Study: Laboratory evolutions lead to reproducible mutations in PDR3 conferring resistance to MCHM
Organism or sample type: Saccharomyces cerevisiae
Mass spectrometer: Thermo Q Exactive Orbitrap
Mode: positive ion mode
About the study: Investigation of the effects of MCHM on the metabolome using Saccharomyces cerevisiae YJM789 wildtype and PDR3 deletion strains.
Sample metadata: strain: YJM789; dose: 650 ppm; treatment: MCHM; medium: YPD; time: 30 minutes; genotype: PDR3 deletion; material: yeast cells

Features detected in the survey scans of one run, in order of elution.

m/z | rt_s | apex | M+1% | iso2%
131.047 | 108 | 5.5e5 | - | -
85.029 | 108 | 5.2e5 | - | -
57.022 | 108 | 4.8e5 | - | -
126.067 | 108 | 4.3e5 | - | -
272.197 | 108 | 3.6e5 | - | -
243.006 | 108 | 3.6e5 | - | -
300.155 | 108 | 3.5e5 | - | -
85.053 | 108 | 3.1e5 | - | -
55.019 | 108 | 2.7e5 | - | -
537.303 | 108 | 2.6e5 | - | -
282.120 | 109 | 1.7e6 | - | -
322.107 | 109 | 8.8e5 | - | -
295.096 | 109 | 8.6e5 | - | -
335.017 | 109 | 4.1e5 | - | -
295.114 | 109 | 3.4e5 | - | -
311.124 | 109 | 3.3e5 | - | -
162.113 | 109 | 2.8e5 | - | -
57.035 | 109 | 2.0e5 | - | -
178.009 | 110 | 2.1e6 | - | -
301.130 | 110 | 2.0e6 | - | -
636.333 | 110 | 1.1e6 | - | -
274.140 | 110 | 9.0e5 | - | -
401.203 | 110 | 8.5e5 | - | -
148.009 | 110 | 6.2e5 | - | -
111.056 | 110 | 5.8e5 | - | -
148.040 | 110 | 5.8e5 | - | -
70.029 | 110 | 5.7e5 | - | -
557.293 | 110 | 4.5e5 | - | -
238.038 | 110 | 4.3e5 | - | -
58.066 | 110 | 4.1e5 | - | -
125.083 | 110 | 3.3e5 | - | -
258.182 | 110 | 3.2e5 | - | -
73.029 | 110 | 3.1e5 | - | -
274.274 | 110 | 2.5e5 | - | -
71.061 | 110 | 1.3e5 | - | -
229.143 | 111 | 2.1e6 | - | -
348.177 | 111 | 1.0e6 | - | -
597.219 | 111 | 9.9e5 | - | -
263.107 | 111 | 8.8e5 | - | -
624.335 | 111 | 8.5e5 | - | -
587.286 | 111 | 8.3e5 | - | -
169.098 | 111 | 7.9e5 | - | -
373.208 | 111 | 4.8e5 | - | -
76.021 | 111 | 3.7e5 | - | -
743.185 | 111 | 3.6e5 | - | -
472.259 | 111 | 3.3e5 | - | -
615.175 | 111 | 2.3e6 | - | -
280.139 | 111 | 1.8e6 | - | -
269.113 | 111 | 1.5e6 | - | -
231.098 | 111 | 1.5e6 | - | -
179.049 | 111 | 1.4e6 | - | -
529.298 | 111 | 1.1e6 | - | -
297.108 | 111 | 1.0e6 | - | -
130.087 | 111 | 9.1e5 | - | -
72.081 | 111 | 7.8e5 | - | -
233.059 | 111 | 6.2e5 | - | -
428.250 | 111 | 6.2e5 | - | -
346.047 | 111 | 5.6e5 | - | -
133.106 | 111 | 4.7e5 | - | -
274.151 | 111 | 4.4e5 | - | -
115.051 | 111 | 3.1e5 | - | -
262.129 | 111 | 3.1e5 | - | -
228.991 | 111 | 2.9e5 | - | -
255.064 | 111 | 2.6e5 | - | -
118.050 | 111 | 2.3e5 | - | -
141.114 | 111 | 1.8e5 | - | -
315.203 | 112 | 2.1e6 | - | -
201.087 | 112 | 1.1e6 | - | -
251.070 | 112 | 9.5e5 | - | -
302.135 | 112 | 8.7e5 | - | -
320.182 | 112 | 8.3e5 | - | -
110.522 | 112 | 7.1e5 | - | -
357.213 | 112 | 5.5e5 | - | -
278.123 | 112 | 3.9e5 | - | -
185.984 | 112 | 1.7e5 | - | -
303.166 | 113 | 1.3e6 | - | -
555.314 | 113 | 1.2e6 | - | -
471.256 | 113 | 8.3e5 | - | -
278.186 | 113 | 7.0e5 | - | -
375.188 | 113 | 6.6e5 | - | -
274.103 | 113 | 6.3e5 | - | -
390.187 | 113 | 5.9e5 | - | -
362.192 | 113 | 5.0e5 | - | -
376.172 | 113 | 3.9e5 | - | -
380.112 | 113 | 3.2e5 | - | -
136.076 | 113 | 2.4e5 | - | -
374.204 | 113 | 1.9e5 | - | -
408.369 | 113 | 1.7e5 | - | -
349.180 | 113 | 1.2e5 | - | -
600.336 | 114 | 2.0e6 | 34 | -
337.149 | 114 | 1.6e6 | - | -
317.182 | 114 | 1.2e6 | - | -
240.096 | 114 | 1.2e6 | - | -
133.061 | 114 | 1.1e6 | - | -
432.209 | 114 | 1.0e6 | - | -
183.113 | 114 | 9.3e5 | - | -
373.191 | 114 | 7.3e5 | - | -
202.130 | 114 | 7.2e5 | - | -
286.140 | 114 | 5.3e5 | - | -
493.238 | 114 | 5.3e5 | - | -
